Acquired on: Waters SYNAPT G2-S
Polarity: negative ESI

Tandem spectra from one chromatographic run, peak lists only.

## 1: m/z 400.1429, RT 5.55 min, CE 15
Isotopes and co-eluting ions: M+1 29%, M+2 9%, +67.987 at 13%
93.0359:0.100
116.0511:0.132
119.0306:0.138
124.0079:0.100
171.0933:0.109
187.0049:0.103
281.2602:0.109
354.1233:0.132
374.7315:0.096
400.1428:1.000

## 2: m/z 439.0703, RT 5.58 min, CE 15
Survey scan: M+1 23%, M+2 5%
124.0159:0.416
147.0469:0.200
149.0617:0.148
175.0786:0.142
189.0558:0.162
219.0659:0.374
219.1385:0.387
359.1140:0.913
360.1140:0.210
439.0699:1.000

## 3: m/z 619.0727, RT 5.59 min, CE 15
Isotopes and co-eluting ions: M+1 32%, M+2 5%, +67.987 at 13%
176.0499:0.058
341.1020:0.358
342.1064:0.057
421.0606:0.165
443.0373:0.159
443.0475:0.062
444.0438:0.089
539.1157:0.771
540.1164:0.302
619.0735:1.000

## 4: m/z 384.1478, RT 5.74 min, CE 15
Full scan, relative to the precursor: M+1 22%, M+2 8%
124.0057:0.346
149.1329:0.178
207.1049:0.214
211.1331:0.153
211.8644:0.163
220.0643:0.647
235.9285:0.214
265.0602:0.158
341.1127:0.158
384.1503:1.000

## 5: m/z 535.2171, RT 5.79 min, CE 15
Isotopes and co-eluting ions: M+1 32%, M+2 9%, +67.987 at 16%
56.0778:0.085
112.9889:0.107
135.0458:0.079
141.0027:0.081
200.8827:0.127
303.0183:0.081
341.1007:0.088
390.3846:0.162
459.0721:0.080
535.2167:1.000

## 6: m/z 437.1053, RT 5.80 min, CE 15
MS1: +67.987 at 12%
85.0285:0.055
135.0479:0.059
172.9014:0.082
177.0557:0.103
189.0551:0.090
277.0171:0.052
342.1103:0.067
357.0974:1.000
357.1336:0.062
358.1027:0.163

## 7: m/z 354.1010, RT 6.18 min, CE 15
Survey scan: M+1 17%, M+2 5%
121.0294:0.215
152.0113:0.037
152.1077:0.729
153.1116:0.099
167.1062:0.035
273.0743:0.149
274.0801:0.050
274.1440:1.000
275.1476:0.159
354.1011:0.855

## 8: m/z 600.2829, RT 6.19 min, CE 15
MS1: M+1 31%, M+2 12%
223.0935:0.179
357.0977:0.167
358.0992:0.082
385.4407:0.067
397.0620:0.062
472.0628:0.074
539.2485:0.066
540.1207:0.097
555.1500:0.106
600.2810:1.000

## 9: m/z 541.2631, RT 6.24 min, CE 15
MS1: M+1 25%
85.0290:0.010
113.0243:0.011
275.2009:0.015
276.2055:0.005
335.2218:0.014
365.2338:0.006
366.1953:0.007
476.2837:0.009
510.2365:0.006
541.2630:1.000

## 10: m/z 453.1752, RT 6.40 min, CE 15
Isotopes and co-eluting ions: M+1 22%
85.0299:0.285
113.0241:0.246
233.1564:0.123
285.0041:0.189
328.0220:0.118
343.0454:0.736
373.0918:1.000
374.0962:0.184
375.0976:0.086
453.1786:0.114

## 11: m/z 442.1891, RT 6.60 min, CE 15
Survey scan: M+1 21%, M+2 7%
79.9568:0.022
162.0681:0.027
262.1124:0.031
264.0895:0.201
265.0933:0.020
266.0876:0.027
397.0359:0.046
424.1774:0.082
425.1818:0.026
442.1894:1.000

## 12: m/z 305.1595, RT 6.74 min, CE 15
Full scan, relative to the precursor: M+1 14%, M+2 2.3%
105.0285:0.645
111.0451:0.711
115.0054:0.685
152.9041:0.578
153.0093:0.933
174.9559:0.533
189.0579:1.000
214.0520:0.556
223.1373:0.867
281.1216:0.622

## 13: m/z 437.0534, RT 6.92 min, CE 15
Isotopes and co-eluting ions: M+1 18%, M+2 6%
124.0163:0.421
147.0448:0.085
149.0606:0.058
175.0759:0.048
189.0552:0.100
219.0658:0.173
299.0219:0.046
357.0967:0.875
358.1001:0.175
437.0528:1.000

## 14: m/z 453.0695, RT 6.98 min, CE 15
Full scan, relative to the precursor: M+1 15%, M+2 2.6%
95.0140:0.246
123.0087:0.908
124.0112:0.278
356.0887:0.122
357.0942:0.248
371.1125:0.495
372.1153:1.000
373.1190:0.273
407.2812:0.099
453.0703:0.949

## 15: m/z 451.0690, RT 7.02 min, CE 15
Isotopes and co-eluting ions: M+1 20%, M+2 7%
95.0133:0.107
123.0087:0.316
343.2593:0.099
356.0872:0.212
371.1107:0.720
372.1149:0.143
404.2471:0.073
407.2801:1.000
408.2870:0.140
451.0693:0.765

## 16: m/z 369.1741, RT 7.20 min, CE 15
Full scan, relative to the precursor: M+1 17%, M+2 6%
96.9602:0.111
369.1742:1.000

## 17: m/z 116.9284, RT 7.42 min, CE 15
99.9240:0.381
99.9277:0.903
100.0970:0.158
100.9278:0.347
116.9279:1.000

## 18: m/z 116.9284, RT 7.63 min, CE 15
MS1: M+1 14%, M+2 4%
99.9192:0.500
99.9244:1.000
116.9293:0.533

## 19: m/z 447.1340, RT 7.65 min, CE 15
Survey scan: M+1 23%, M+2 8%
116.0135:0.333
138.0316:0.288
197.1546:1.000
235.1709:0.288
250.0673:0.508
251.1473:0.422
313.2030:0.424
370.9002:0.409
381.2205:0.303
447.1277:0.909

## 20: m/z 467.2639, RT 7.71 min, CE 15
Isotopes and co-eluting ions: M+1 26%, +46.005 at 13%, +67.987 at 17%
85.0304:0.520
180.1510:0.530
209.0968:0.390
228.0981:0.370
235.1665:1.000
265.1848:0.420
287.2050:0.350
295.2272:0.362
386.1638:0.410
467.2650:0.410

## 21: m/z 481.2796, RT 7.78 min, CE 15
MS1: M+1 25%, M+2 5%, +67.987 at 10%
96.9612:0.192
239.2002:0.186
252.2032:0.156
255.0868:0.180
265.3344:0.257
309.2415:0.233
416.2292:0.203
421.0602:0.329
481.2738:1.000
481.2859:0.325

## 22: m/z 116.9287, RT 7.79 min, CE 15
99.9251:1.000
100.9251:0.667
101.9243:0.237
101.9309:0.398
116.9282:0.613

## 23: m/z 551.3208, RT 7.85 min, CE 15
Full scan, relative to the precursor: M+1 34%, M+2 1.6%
113.0284:0.634
223.1710:0.634
263.9506:0.585
276.8776:0.610
309.2458:0.756
399.7199:0.634
413.1396:0.634
485.2814:0.488
487.0864:0.512
489.1881:1.000

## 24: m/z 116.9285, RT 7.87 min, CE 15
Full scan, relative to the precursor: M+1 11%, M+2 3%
57.0314:0.438
83.9333:0.235
99.9258:1.000
101.9221:0.275
108.1137:0.548
109.0499:0.297
116.9286:0.626

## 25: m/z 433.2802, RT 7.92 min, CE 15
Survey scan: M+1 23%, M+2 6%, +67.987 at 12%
174.9571:0.444
177.1648:0.486
183.1209:0.653
218.8921:0.542
239.8772:0.639
247.1709:0.389
355.1189:0.441
387.1201:0.472
390.2789:0.472
433.2818:1.000

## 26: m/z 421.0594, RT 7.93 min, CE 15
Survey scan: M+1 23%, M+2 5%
147.0432:0.104
176.0471:0.166
178.0591:0.128
251.2004:0.125
264.0794:0.131
269.7872:0.112
341.1017:1.000
342.1065:0.559
360.2580:0.142
421.0596:0.493

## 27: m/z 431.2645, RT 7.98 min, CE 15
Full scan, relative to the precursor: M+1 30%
71.0169:0.667
113.0281:0.544
116.9258:0.667
160.8999:0.564
177.1617:0.544
280.7947:0.877
340.1003:0.579
363.1619:1.000
420.6612:0.702
431.2663:0.649

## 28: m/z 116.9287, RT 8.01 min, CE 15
55.0293:0.102
99.9261:1.000
100.9290:0.190
116.9268:0.205
116.9320:0.298

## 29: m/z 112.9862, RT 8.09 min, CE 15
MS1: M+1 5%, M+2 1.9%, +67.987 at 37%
97.9320:0.196
99.9258:1.000

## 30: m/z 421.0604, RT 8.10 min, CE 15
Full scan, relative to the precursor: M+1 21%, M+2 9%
150.0628:0.351
176.0486:0.511
203.0031:0.259
341.1001:1.000
341.1093:0.240
342.1050:0.672
342.1102:0.412
375.2374:0.363
421.0559:0.307
421.0641:0.579

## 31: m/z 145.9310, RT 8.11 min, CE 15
99.9237:1.000

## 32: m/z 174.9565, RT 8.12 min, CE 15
62.6081:1.000
159.8903:0.593

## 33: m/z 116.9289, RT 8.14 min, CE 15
62.0018:0.145
99.9240:0.555
99.9279:1.000
106.0837:0.174
116.9299:0.493

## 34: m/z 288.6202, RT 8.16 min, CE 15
72.0049:0.312
96.9608:0.729
100.9354:0.958
106.9827:0.411
204.1442:1.000
227.8859:0.417
246.0213:0.458

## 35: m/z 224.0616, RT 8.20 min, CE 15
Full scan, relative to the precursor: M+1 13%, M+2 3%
79.0234:0.248
83.8758:0.175
96.9596:1.000
106.1172:0.147
115.8683:0.322
125.0374:0.156
143.9118:0.377
191.0515:0.184
195.0536:0.469
201.2155:0.257

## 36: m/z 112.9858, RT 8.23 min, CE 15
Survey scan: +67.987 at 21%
56.6226:0.509
62.5311:0.316
97.9301:0.386
99.9274:1.000
100.1203:0.544
100.8347:0.316

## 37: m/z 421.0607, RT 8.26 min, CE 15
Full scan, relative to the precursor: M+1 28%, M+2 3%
116.0338:0.057
138.9132:0.062
151.0207:0.059
174.8653:0.062
176.0495:0.064
233.1962:0.053
260.9879:0.069
333.1369:0.079
341.1025:1.000
342.1055:0.100

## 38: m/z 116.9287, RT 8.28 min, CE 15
55.9836:0.156
81.0401:0.163
83.9417:0.121
99.9258:1.000
100.9264:0.142
101.9243:0.383
115.1546:0.298
116.9280:0.461

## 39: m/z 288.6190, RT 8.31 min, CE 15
96.9586:1.000
100.9342:0.252
114.9816:0.139
158.0206:0.252
189.0163:0.191
207.8582:0.313

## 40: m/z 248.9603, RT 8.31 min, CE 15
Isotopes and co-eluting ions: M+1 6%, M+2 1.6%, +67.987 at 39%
101.9222:0.750
112.9884:0.929
113.9506:0.643
116.9278:0.500
147.0065:0.893
161.0386:0.893
208.1779:1.000
211.0307:0.786

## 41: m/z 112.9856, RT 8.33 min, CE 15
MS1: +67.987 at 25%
68.9299:0.256
92.8652:0.242
97.9339:0.186
99.9257:1.000

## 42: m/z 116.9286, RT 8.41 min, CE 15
50.0525:0.123
61.9525:0.078
70.9935:0.182
99.9257:1.000
100.9268:0.125
101.9239:0.224
103.0087:0.135
116.9291:0.583

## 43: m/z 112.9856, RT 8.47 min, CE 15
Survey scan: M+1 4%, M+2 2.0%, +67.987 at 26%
56.9186:0.300
74.0441:0.257
94.1132:0.243
99.9250:1.000

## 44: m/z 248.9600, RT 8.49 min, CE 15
93.0346:0.750
233.1171:1.000
235.0131:0.950

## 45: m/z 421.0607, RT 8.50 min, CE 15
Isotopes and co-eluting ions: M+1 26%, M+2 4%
119.0479:0.154
151.9248:0.154
176.0487:0.118
227.8289:0.131
284.8057:0.176
341.1039:1.000
342.1104:0.157
353.1975:0.139
377.2344:0.154
421.0644:0.143

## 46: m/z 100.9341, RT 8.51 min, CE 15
73.9651:1.000

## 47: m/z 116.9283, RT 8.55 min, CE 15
55.0608:0.168
58.0239:0.168
60.0509:0.190
66.8857:0.302
99.9255:1.000
100.9246:0.827
116.9282:0.972

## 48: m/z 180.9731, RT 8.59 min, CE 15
147.8919:1.000

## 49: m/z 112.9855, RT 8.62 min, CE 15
99.9239:1.000
99.9276:0.378
109.5710:0.814

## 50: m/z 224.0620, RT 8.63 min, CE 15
56.3798:0.379
79.9573:0.305
96.9584:1.000

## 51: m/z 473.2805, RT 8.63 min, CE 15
205.1612:0.171
206.8965:0.086
234.8492:0.097
240.8632:0.093
284.8828:0.080
363.2686:0.076
415.1922:0.084
415.2088:0.097
457.2532:0.074
473.2813:1.000

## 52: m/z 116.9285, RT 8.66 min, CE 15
63.8953:0.216
68.0801:0.307
99.9259:1.000
100.8599:0.182
103.0710:0.307
116.9271:0.182

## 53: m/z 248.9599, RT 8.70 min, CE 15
57.5653:0.657
65.5514:0.457
106.3256:1.000
108.0094:0.543
143.8972:0.943
203.5220:0.829

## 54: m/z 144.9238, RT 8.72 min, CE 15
99.9261:1.000

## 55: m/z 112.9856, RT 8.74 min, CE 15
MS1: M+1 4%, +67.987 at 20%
55.9963:0.300
58.8871:0.394
68.9473:0.300
68.9893:0.280
78.9460:0.351
82.0247:0.400
83.9922:0.560
94.9776:0.440
99.9261:0.880
100.0667:1.000

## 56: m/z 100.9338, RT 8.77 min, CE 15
100.9264:1.000

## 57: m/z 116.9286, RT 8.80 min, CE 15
51.9556:0.081
56.0618:0.098
75.0660:0.043
77.9121:0.176
87.9249:0.057
93.0675:0.081
99.9261:1.000
100.9270:0.063
116.9326:0.040

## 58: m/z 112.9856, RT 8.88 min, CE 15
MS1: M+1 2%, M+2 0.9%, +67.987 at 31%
52.0612:0.091
52.9700:0.112
73.8938:0.096
92.9414:0.084
97.9272:0.112
99.9253:1.000
110.0352:0.076

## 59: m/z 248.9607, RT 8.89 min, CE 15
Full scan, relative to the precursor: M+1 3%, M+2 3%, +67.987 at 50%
73.3182:0.786
121.6107:1.000
164.5212:0.536

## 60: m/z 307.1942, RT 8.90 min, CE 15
96.9608:0.553
115.9240:0.153
119.0516:0.284
130.9094:0.205
183.0135:1.000
184.0162:0.158
199.1717:0.642
200.1705:0.226
300.7770:0.337
307.1931:0.667
